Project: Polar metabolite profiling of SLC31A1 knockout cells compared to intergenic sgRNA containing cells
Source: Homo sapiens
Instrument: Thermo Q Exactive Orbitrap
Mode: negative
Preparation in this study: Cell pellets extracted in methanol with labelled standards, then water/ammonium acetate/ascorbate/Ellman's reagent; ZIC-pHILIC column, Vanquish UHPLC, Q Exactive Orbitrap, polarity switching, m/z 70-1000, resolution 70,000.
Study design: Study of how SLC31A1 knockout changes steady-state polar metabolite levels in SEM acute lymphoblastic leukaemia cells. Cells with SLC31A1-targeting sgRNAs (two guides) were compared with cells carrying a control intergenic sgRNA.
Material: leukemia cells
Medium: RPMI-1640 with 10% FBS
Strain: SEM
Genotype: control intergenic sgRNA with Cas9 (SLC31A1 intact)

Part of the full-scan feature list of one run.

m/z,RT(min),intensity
208.993,10.87,2.5e5
203.000,10.87,2.2e5
410.988,10.87,1.7e5
552.925,10.87,1.6e5
96.985,10.87,1.4e5
352.041,10.87,1.1e5
142.944,10.87,9.3e4
168.991,10.89,1.4e6
474.949,10.89,8.2e5
347.002,10.89,6.5e5
87.009,10.89,4.4e5
430.959,10.89,3.2e5
246.030,10.89,3.1e5
170.993,10.89,3.0e5
350.042,10.89,2.5e5
131.015,10.89,2.2e5
274.025,10.89,1.9e5
78.959,10.89,1.9e5
146.975,10.89,1.7e5
236.988,10.89,1.5e5
556.974,10.89,1.4e5
101.004,10.89,1.2e5
360.944,10.89,1.1e5
421.043,10.89,1.0e5
286.970,10.89,9.7e4
161.046,10.91,1.2e6
275.021,10.91,8.2e5
364.057,10.91,6.3e5
352.982,10.91,6.1e5
290.020,10.91,5.0e5
71.014,10.91,3.9e5
72.993,10.91,2.7e5
104.990,10.91,2.5e5
305.032,10.91,1.7e5
727.957,10.91,1.6e5
293.068,10.91,1.6e5
559.025,10.91,1.6e5
308.991,10.91,1.6e5
90.752,10.91,1.4e5
153.001,10.91,1.1e5
163.021,10.91,9.0e4
721.954,10.91,8.9e4
349.022,10.93,1.4e6
96.969,10.93,6.6e5
705.973,10.93,4.4e5
189.004,10.93,1.4e5
199.978,10.93,1.0e5
348.026,10.95,4.4e5
91.022,10.95,2.8e5
125.024,10.95,2.6e5
708.025,10.95,1.9e5
445.042,10.95,1.8e5
333.027,10.95,1.2e5
249.025,10.95,1.2e5
443.030,10.95,1.1e5
221.012,10.95,1.1e5
248.041,10.95,9.8e4
279.072,10.95,9.8e4
297.025,10.95,8.8e4
358.955,10.97,4.5e5
324.987,10.97,1.3e5
357.959,10.97,1.2e5
170.994,10.99,1.5e6
259.046,10.99,1.2e6
78.959,10.99,2.5e5
241.035,10.99,1.5e5
140.983,10.99,1.4e5
131.015,10.99,1.3e5
294.179,10.99,1.1e5
212.020,10.99,9.7e4
263.475,11.01,1.3e6
99.009,11.01,6.2e5
270.025,11.01,1.8e5
392.903,11.01,1.7e5
158.925,11.01,1.3e5
426.022,11.03,9.0e5
197.977,11.03,6.6e5
516.972,11.03,2.7e5
141.019,11.03,1.9e5
583.966,11.03,1.4e5
461.057,11.03,1.0e5
565.957,11.03,9.7e4
347.062,11.03,9.0e4
185.009,11.05,5.0e5
211.025,11.05,2.3e5
545.967,11.05,2.0e5
167.035,11.05,1.8e5
345.046,11.05,1.1e5
346.056,11.05,1.1e5
139.040,11.05,1.1e5
226.018,11.05,9.2e4
97.029,11.05,8.9e4
305.051,11.06,1.0e6
263.976,11.06,2.7e5
433.043,11.06,1.9e5
335.006,11.06,1.9e5
289.033,11.06,1.5e5
625.951,11.06,1.1e5
393.068,11.06,1.0e5
335.062,11.06,9.4e4
